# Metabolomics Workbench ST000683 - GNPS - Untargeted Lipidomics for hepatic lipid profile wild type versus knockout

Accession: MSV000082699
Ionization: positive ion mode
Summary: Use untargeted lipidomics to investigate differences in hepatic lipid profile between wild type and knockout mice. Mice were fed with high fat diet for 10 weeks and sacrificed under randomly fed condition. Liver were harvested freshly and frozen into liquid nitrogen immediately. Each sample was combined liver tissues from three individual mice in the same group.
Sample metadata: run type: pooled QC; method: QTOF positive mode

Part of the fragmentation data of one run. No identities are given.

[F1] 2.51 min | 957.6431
ProductMz,Abund
104.1097,59
487.2818,94
488.2756,72
524.3502,18
546.3509,540
547.3541,271
548.3600,89
560.3736,18
562.3291,39
563.3253,18
616.1631,24
617.1761,17
659.2751,40
674.2340,20
675.2587,40
702.4604,21
816.0338,28
816.4561,22
816.5108,143
816.5377,80
817.0107,101
897.5082,49
897.5397,17
897.6282,20
897.6602,41
897.7342,35
902.4648,57
957.6425,999

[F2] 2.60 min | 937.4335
ProductMz,Abund
301.1419,367
659.2879,999
937.4408,906

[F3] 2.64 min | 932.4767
ProductMz,Abund
581.2402,83
637.3053,999
654.3331,544
932.4832,150

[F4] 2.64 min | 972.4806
ProductMz,Abund
581.2432,161
637.3056,999
638.3082,231
654.3327,288
655.3377,67
972.4801,171

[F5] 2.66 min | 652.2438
ProductMz,Abund
184.0773,50
579.2200,55
592.4592,77
617.4891,115
635.2924,999
637.3015,85
637.3311,57

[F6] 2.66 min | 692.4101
ProductMz,Abund
119.0883,80
279.1177,38
295.1157,31
302.1583,48
413.1965,56
413.2396,121
414.2717,68
545.2483,160
545.2899,32
563.2658,98
601.3124,45
610.7806,45
619.2756,114
619.3345,34
632.4336,136
633.4245,88
659.2791,260
660.2906,200
675.3349,99
675.3887,999

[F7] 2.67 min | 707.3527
ProductMz,Abund
71.0617,181
175.1164,13
176.1225,7
184.0748,5
581.2241,7
637.2965,25
637.3179,25
647.2921,20
647.4004,15
647.4475,10
659.2954,15
705.0765,8
707.3582,999

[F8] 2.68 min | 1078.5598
ProductMz,Abund
119.0847,38
307.1177,31
397.1965,64
531.2735,999
548.3026,121
1078.5726,507

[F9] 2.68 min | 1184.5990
ProductMz,Abund
397.2019,54
411.1775,30
531.2737,999
548.3010,95
637.3036,104
654.3317,43
1184.6005,550

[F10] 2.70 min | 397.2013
ProductMz,Abund
91.0642,15
107.0847,59
117.0709,35
119.0868,422
133.0584,78
135.0815,71
181.1039,44
199.1183,34
263.1267,355
267.1648,13
315.2196,115
315.2326,29
379.3069,47
397.2052,999

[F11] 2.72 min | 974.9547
ProductMz,Abund
525.1887,84
581.2255,79
581.2542,114
637.2829,323
637.3101,999
638.3009,113
638.3233,72
654.3201,188
654.3567,62
655.3189,42
655.3641,63
659.2712,142
659.2960,532
659.3311,63
660.2878,167
697.3974,151
974.9536,799

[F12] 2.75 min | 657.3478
ProductMz,Abund
127.0977,59
528.1904,62
583.2435,78
584.2516,255
638.3120,36
639.3146,36
640.3129,999
657.3461,314
